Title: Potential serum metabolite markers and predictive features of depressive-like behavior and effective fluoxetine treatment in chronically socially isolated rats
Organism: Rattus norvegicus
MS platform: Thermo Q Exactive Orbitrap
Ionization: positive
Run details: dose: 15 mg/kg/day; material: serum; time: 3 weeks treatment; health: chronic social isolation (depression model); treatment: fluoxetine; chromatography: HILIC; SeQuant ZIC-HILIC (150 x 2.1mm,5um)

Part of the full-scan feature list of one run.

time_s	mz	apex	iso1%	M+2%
1053	142.938	2.1e4	-	-
1053	101.061	1.8e4	-	-
1053	210.057	1.6e4	-	-
1056	132.102	1.2e6	-	-
1056	74.060	4.8e5	-	-
1056	114.066	4.5e5	-	-
1056	84.057	3.8e5	-	-
1056	195.160	1.0e5	-	-
1056	123.091	3.8e4	-	-
1056	151.086	2.8e4	-	-
1056	83.075	2.1e4	-	-
1056	92.110	1.9e4	-	-
1056	147.084	1.8e4	-	-
1056	96.057	1.6e4	-	-
1059	150.058	9.8e4	-	-
1059	209.946	2.9e4	-	-
1059	146.117	2.3e4	-	-
1059	249.105	1.8e4	-	-
1063	163.108	2.6e5	-	-
1063	145.097	4.4e4	-	-
1063	112.039	1.9e4	-	-
1063	193.143	1.8e4	-	-
1063	270.191	1.7e4	-	-
1066	170.165	8.9e4	-	-
1066	129.104	2.0e4	-	-
1069	88.050	4.5e4	-	-
1069	168.102	1.7e4	-	-
1069	135.088	1.7e4	-	-
1069	236.164	1.5e4	-	-
1073	114.091	2.7e5	-	-
1073	302.243	3.6e4	-	-
1073	246.156	3.0e4	-	-
1073	156.042	2.8e4	-	-
1076	151.625	6.2e5	16	-
1076	189.134	1.8e5	-	-
1076	295.149	8.4e4	-	-
1076	156.102	2.8e4	-	-
1076	148.935	2.1e4	-	-
1076	317.131	1.7e4	-	-
1082	180.102	2.3e4	-	-
1082	140.070	2.2e4	-	-
1082	140.082	2.1e4	-	-
1082	546.352	1.7e4	-	-
1086	331.147	5.8e5	10	-
1086	128.070	4.5e5	-	-
1086	291.154	3.8e5	-	-
1086	232.140	2.5e5	-	-
1086	353.129	1.6e5	-	-
1086	189.073	7.6e4	-	-
1086	317.179	6.7e4	-	-
1086	273.144	6.6e4	-	-
1086	276.166	6.2e4	-	-
1086	180.086	3.8e4	-	-
1086	172.133	2.6e4	-	-
1086	136.048	2.2e4	-	-
1086	248.237	1.8e4	-	-
1086	181.122	1.7e4	-	-
1096	139.098	4.6e5	6	-
1096	122.071	5.1e4	-	-
1096	83.069	4.1e4	-	-
1096	101.061	2.6e4	-	-
1096	152.100	1.9e4	-	-
1099	130.159	7.5e5	-	-
1099	138.055	4.5e4	-	-
1099	213.983	2.4e4	-	-
1103	88.076	1.4e6	-	-
1103	84.081	1.0e6	-	-
1103	144.982	8.7e5	-	-
1103	130.086	4.7e5	-	-
1103	141.113	3.1e5	-	-
1103	225.087	1.0e5	-	-
1103	138.091	6.0e4	-	-
1103	250.177	5.5e4	-	-
1103	238.089	4.3e4	-	-
1103	148.097	3.6e4	-	-
1103	164.920	3.4e4	-	-
1103	582.291	2.6e4	-	-
1103	152.107	2.4e4	-	-
1103	222.149	2.2e4	-	-
1103	152.082	2.1e4	-	-
1103	165.102	1.8e4	-	-
1103	154.122	1.7e4	-	-
1103	406.328	1.7e4	-	-
1103	223.117	1.6e4	-	-
1103	136.112	1.5e4	-	-
1106	61.040	6.4e5	-	-
1106	248.160	6.4e4	-	-
1106	168.065	2.9e4	-	-
1106	143.081	2.7e4	-	-
1106	170.117	1.8e4	-	-
1106	164.070	1.6e4	-	-
1106	240.144	1.5e4	-	-
1109	206.152	5.1e5	24	-
1109	89.059	2.5e4	-	-
1109	394.300	2.2e4	-	-
1109	172.956	1.6e4	-	-
1113	161.128	5.2e4	-	-
1116	83.057	3.1e5	-	-
1119	80.948	6.7e4	-	-
1119	184.144	1.7e4	-	-
1123	130.134	1.8e5	-	-
1123	156.149	1.7e5	-	-
1123	172.144	5.3e4	-	-
1123	83.040	3.5e4	-	-
1123	300.201	1.7e4	-	-
1126	88.076	1.2e6	-	-
1126	64.016	8.9e5	-	-
1126	130.159	8.0e5	-	-
1126	114.066	4.4e5	-	-
1126	135.003	1.2e5	-	-
1126	226.951	1.2e5	-	-
1126	146.165	8.5e4	-	-
1126	113.107	5.5e4	-	-
1126	227.084	3.4e4	-	-
1126	123.091	3.4e4	-	-
1126	128.082	3.2e4	-	-
1126	141.066	3.1e4	-	-
1126	137.071	3.0e4	-	-
1126	201.991	2.6e4	-	-
1126	167.998	2.4e4	-	-
1126	139.123	2.4e4	-	-
1126	75.063	2.3e4	-	-
1126	183.010	2.2e4	-	-
1126	174.112	2.2e4	-	-
1126	188.128	2.1e4	-	-
1126	249.105	2.0e4	-	-
1126	149.060	1.8e4	-	-
1126	170.096	1.8e4	-	-
1126	210.057	1.6e4	-	-
1126	74.024	1.5e4	-	-
1126	121.084	1.5e4	-	-
1129	126.102	9.8e5	6	-
1129	109.076	2.3e5	-	-
1129	270.977	3.3e4	-	-
1129	240.101	2.9e4	-	-
1129	100.079	2.7e4	-	-
1129	201.073	2.2e4	-	-
1129	134.060	2.1e4	-	-
1129	74.098	2.0e4	-	-
1129	165.112	2.0e4	-	-
1129	124.082	1.9e4	-	-
1129	148.935	1.9e4	-	-
1129	165.047	1.8e4	-	-
1133	193.143	2.0e4	-	-
1136	72.081	8.2e5	5	-
1136	166.097	1.7e4	-	-
1139	104.107	1.4e6	-	-
1139	74.060	4.7e5	-	-
1139	130.086	4.2e5	-	-
1139	173.078	3.1e5	-	-
1139	141.113	3.0e5	-	-
1139	60.045	2.7e5	-	-
1139	125.107	1.1e5	-	-
1139	155.118	8.7e4	-	-
1139	252.126	6.8e4	-	-
1139	238.111	5.2e4	-	-
1139	238.109	4.3e4	-	-
1139	196.126	3.3e4	-	-
1139	154.086	3.1e4	-	-
1139	213.159	2.9e4	-	-
1139	178.086	2.6e4	-	-
1139	242.102	2.6e4	-	-
1139	242.925	2.4e4	-	-
1139	196.004	2.4e4	-	-
1139	202.107	2.3e4	-	-
1139	165.096	2.2e4	-	-
1139	236.164	2.0e4	-	-
1139	221.092	2.0e4	-	-
1139	187.126	1.9e4	-	-
1139	195.138	1.9e4	-	-
1139	238.082	1.7e4	-	-
1139	180.138	1.6e4	-	-
1139	105.044	1.6e4	-	-
1139	142.948	1.5e4	-	-
1143	88.076	1.4e6	-	-
1143	84.081	9.3e5	-	-
1143	90.977	2.1e5	-	-
1143	61.029	2.0e5	-	-
1143	69.045	1.2e5	-	-
1143	107.967	5.2e4	-	-
1143	158.154	4.2e4	-	-
1143	143.154	3.1e4	-	-
1143	126.128	3.0e4	-	-
1143	158.081	2.3e4	-	-
1143	75.093	1.8e4	-	-
1143	368.424	1.8e4	-	-
1146	90.055	9.3e5	-	-
1146	216.922	3.9e4	-	-
1146	317.218	3.4e4	-	-
1146	139.050	2.9e4	-	-
1146	72.044	2.5e4	-	-
1146	276.195	2.2e4	-	-
1146	162.091	1.8e4	-	-
1146	151.080	1.8e4	-	-
1149	171.149	5.9e5	11	-
1149	84.057	3.7e5	-	-
1149	874.698	2.3e5	-	-
1149	874.447	1.9e5	89	-
1149	874.196	9.1e4	-	-
1149	875.199	8.6e4	-	-
